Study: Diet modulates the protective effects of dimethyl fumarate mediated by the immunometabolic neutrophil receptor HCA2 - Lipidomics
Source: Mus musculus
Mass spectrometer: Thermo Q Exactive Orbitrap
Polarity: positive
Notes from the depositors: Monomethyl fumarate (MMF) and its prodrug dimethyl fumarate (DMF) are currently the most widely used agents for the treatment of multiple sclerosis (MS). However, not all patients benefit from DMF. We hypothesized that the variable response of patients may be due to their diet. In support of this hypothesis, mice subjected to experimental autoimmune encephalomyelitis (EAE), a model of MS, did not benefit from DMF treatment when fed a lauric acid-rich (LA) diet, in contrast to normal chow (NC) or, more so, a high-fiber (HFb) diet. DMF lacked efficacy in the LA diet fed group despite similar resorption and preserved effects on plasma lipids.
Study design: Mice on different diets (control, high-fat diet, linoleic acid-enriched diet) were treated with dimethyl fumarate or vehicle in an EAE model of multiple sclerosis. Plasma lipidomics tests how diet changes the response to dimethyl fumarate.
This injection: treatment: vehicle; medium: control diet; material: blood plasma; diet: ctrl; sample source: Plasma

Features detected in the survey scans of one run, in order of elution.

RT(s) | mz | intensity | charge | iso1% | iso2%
1674 | 874.7870 | 3.9e5 | 1 | 60 | -
1674 | 695.5745 | 2.7e5 | 1 | 52 | -
1674 | 879.7417 | 2.2e5 | 1 | 55 | -
1731 | 874.7863 | 4.9e5 | 1 | 54 | -
1731 | 876.8009 | 4.4e5 | 1 | 54 | 23
1731 | 872.7709 | 2.6e5 | 1 | 67 | -
1731 | 900.8030 | 2.5e5 | 1 | 65 | -
1731 | 695.5741 | 2.3e5 | 1 | 56 | 17
1733 | 369.3513 | 2.9e5 | 1 | 31 | -
2059 | 493.4803 | 2.7e5 | - | - | -
2108 | 521.5117 | 2.5e5 | - | - | -
2141 | 465.4672 | 2.2e5 | - | - | -
2154 | 608.6157 | 2.8e5 | - | - | -
2154 | 549.5428 | 2.3e5 | - | - | -
2158 | 492.4956 | 5.4e5 | - | - | -
2170 | 580.5844 | 3.6e5 | - | - | -
2186 | 552.5532 | 4.9e5 | - | - | -
2190 | 464.4643 | 5.7e5 | - | - | -
2190 | 520.5270 | 2.6e5 | - | - | -
2193 | 524.5219 | 4.5e5 | - | - | -
2193 | 553.5562 | 2.2e5 | 1 | 22 | -
2194 | 636.6471 | 2.4e5 | - | - | -
2200 | 495.9039 | 2.2e5 | - | - | -
2203 | 920.8395 | 9.7e5 | 1 | 15 | -
2203 | 852.8515 | 9.7e5 | 1 | 15 | -
2203 | 634.8741 | 9.6e5 | 1 | 9 | -
2203 | 716.8771 | 9.5e5 | 1 | 13 | -
2203 | 702.8615 | 9.4e5 | 1 | 14 | -
2203 | 988.8268 | 9.2e5 | 1 | 20 | -
2203 | 566.8869 | 8.8e5 | 1 | 7 | -
2203 | 906.8230 | 8.6e5 | 1 | 10 | -
2203 | 784.8643 | 8.3e5 | 1 | 11 | -
2203 | 1056.8139 | 8.3e5 | 1 | 20 | -
2203 | 256.2988 | 8.2e5 | 1 | 19 | -
2203 | 838.8359 | 8.2e5 | 1 | 14 | -
2203 | 770.8486 | 8.0e5 | 1 | 10 | -
2203 | 430.9122 | 8.0e5 | - | - | -
2203 | 498.8995 | 7.8e5 | - | - | -
2203 | 648.8898 | 7.5e5 | 1 | 8 | -
2203 | 580.9025 | 7.5e5 | - | - | -
2203 | 974.8111 | 6.9e5 | 1 | 18 | -
2203 | 512.9152 | 6.8e5 | 1 | 7 | -
2203 | 444.9278 | 6.4e5 | - | - | -
2203 | 1124.8012 | 6.1e5 | 1 | 27 | -
2203 | 1042.7981 | 5.7e5 | 1 | 15 | -
2203 | 1192.7881 | 5.1e5 | 1 | 24 | -
2203 | 934.8556 | 4.8e5 | 1 | 16 | -
2203 | 866.8677 | 4.8e5 | - | - | -
2203 | 1002.8431 | 4.7e5 | - | - | -
2203 | 1110.7854 | 4.5e5 | 1 | 19 | -
2203 | 1070.8307 | 3.8e5 | 1 | 18 | -
2203 | 730.8928 | 3.6e5 | - | - | -
2203 | 1138.8181 | 3.6e5 | 1 | 29 | -
2203 | 1260.7766 | 3.5e5 | - | - | -
2203 | 1178.7726 | 3.2e5 | - | - | -
2203 | 1206.8058 | 3.2e5 | 1 | 30 | -
2203 | 1328.7625 | 3.1e5 | - | - | -
2203 | 798.8798 | 3.1e5 | - | - | -
2203 | 662.9053 | 2.7e5 | - | - | -
2203 | 594.9181 | 2.4e5 | - | - | -
2203 | 1396.7507 | 2.3e5 | - | - | -
2203 | 526.9308 | 2.3e5 | - | - | -
2203 | 947.8242 | 2.3e5 | - | - | -
2203 | 458.9435 | 2.2e5 | - | - | -
2203 | 1274.7913 | 2.2e5 | - | - | -
2206 | 353.0259 | 4.3e5 | - | - | -
2206 | 375.0079 | 2.7e5 | - | - | -
2206 | 396.9902 | 2.2e5 | - | - | -
2208 | 331.0444 | 5.3e5 | 1 | 13 | -
2216 | 495.9064 | 2.7e5 | - | - | -
2216 | 495.8707 | 2.6e5 | 1 | 17 | -
2216 | 541.8760 | 2.6e5 | - | - | -
2216 | 527.8603 | 2.3e5 | - | - | -
